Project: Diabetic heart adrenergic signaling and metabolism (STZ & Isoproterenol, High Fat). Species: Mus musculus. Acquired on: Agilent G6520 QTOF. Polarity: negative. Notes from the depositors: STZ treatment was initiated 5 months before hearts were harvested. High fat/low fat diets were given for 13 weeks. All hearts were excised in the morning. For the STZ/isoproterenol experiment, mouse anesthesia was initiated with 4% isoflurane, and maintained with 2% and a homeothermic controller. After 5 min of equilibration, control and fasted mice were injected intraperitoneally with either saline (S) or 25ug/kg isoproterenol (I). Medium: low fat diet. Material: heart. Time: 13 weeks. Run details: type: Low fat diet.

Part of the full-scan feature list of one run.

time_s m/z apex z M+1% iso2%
15 727.522 8.3e2 - - -
17 284.262 8.0e2 - - -
18 752.518 9.1e2 - - -
18 845.648 8.1e2 - - -
19 700.521 8.8e2 - - -
25 870.580 1.1e3 - - -
27 284.263 8.9e2 - - -
28 146.025 1.0e3 - - -
29 700.527 1.1e3 - - -
29 847.607 8.0e2 - - -
30 683.578 1.4e3 - - -
30 846.577 8.8e2 - - -
32 233.036 7.8e2 - - -
35 703.479 2.1e3 - - -
39 593.362 9.2e2 - - -
39 685.586 8.9e2 - - -
40 391.282 9.3e2 - - -
43 678.482 8.4e2 - - -
45 146.023 1.1e3 - - -
49 847.625 7.8e2 - - -
51 465.121 9.5e2 - - -
52 630.522 1.0e3 - - -
53 289.050 9.9e2 - - -
53 678.581 8.9e2 - - -
54 271.093 1.1e3 - - -
54 325.021 9.4e2 - - -
54 380.968 8.3e2 - - -
57 657.547 2.1e3 - - -
57 788.512 1.1e3 - - -
60 257.916 7.9e2 - - -
61 232.920 9.1e2 - - -
62 995.985 8.5e2 - - -
63 232.917 8.6e2 - - -
63 325.025 8.6e2 - - -
64 289.051 1.0e3 - - -
65 874.503 9.6e2 - - -
66 601.500 1.0e3 - - -
67 232.993 8.6e2 - - -
69 249.030 7.8e2 - - -
71 864.453 9.0e2 - - -
71 232.995 8.8e2 - - -
72 233.037 8.0e2 - - -
73 592.355 1.5e3 - - -
73 519.102 1.2e3 - - -
74 636.196 1.0e3 - - -
74 704.480 1.0e3 - - -
75 602.501 7.8e2 - - -
81 592.349 1.4e3 - - -
81 851.482 1.1e3 - - -
83 593.355 9.1e2 - - -
84 391.278 1.3e3 - - -
84 670.567 1.2e3 - - -
86 679.488 1.0e3 - - -
86 198.949 7.9e2 - - -
87 407.147 8.8e2 - - -
88 289.052 1.0e3 - - -
89 256.232 1.4e3 - - -
89 1112.969 9.6e2 - - -
90 211.074 1.5e3 - - -
91 618.568 2.3e3 - - -
92 650.559 1.1e3 - - -
92 678.570 8.7e2 - - -
93 406.149 2.4e3 - - -
93 678.582 8.5e2 - - -
94 590.538 2.3e3 1 51 -
94 629.516 2.0e3 - - -
94 309.214 1.6e3 - - -
94 619.573 9.3e2 - - -
95 794.545 1.1e3 - - -
96 851.476 9.3e2 1 67 -
98 445.181 1.7e3 - - -
98 195.807 1.4e3 - - -
98 813.501 9.4e2 - - -
99 232.994 1.3e3 - - -
99 874.503 1.2e3 1 67 -
99 275.099 1.0e3 - - -
100 331.098 1.2e3 - - -
100 276.042 1.1e3 - - -
100 503.258 9.5e2 - - -
100 341.027 9.3e2 - - -
100 160.837 8.5e2 - - -
101 249.029 1.9e3 - - -
101 388.125 1.7e3 - - -
101 489.251 1.1e3 - - -
101 288.061 8.2e2 - - -
102 325.015 3.2e3 1 27 -
102 274.045 2.9e3 - - -
102 116.960 1.5e3 - - -
102 433.278 1.2e3 - - -
102 162.835 1.1e3 - - -
102 136.887 9.4e2 - - -
102 329.085 9.0e2 - - -
102 529.260 8.6e2 - - -
102 390.122 8.6e2 - - -
102 177.036 8.3e2 - - -
102 253.013 8.1e2 - - -
102 291.094 7.8e2 - - -
103 232.918 3.2e3 - - -
103 286.903 1.6e3 - - -
103 470.243 1.2e3 - - -
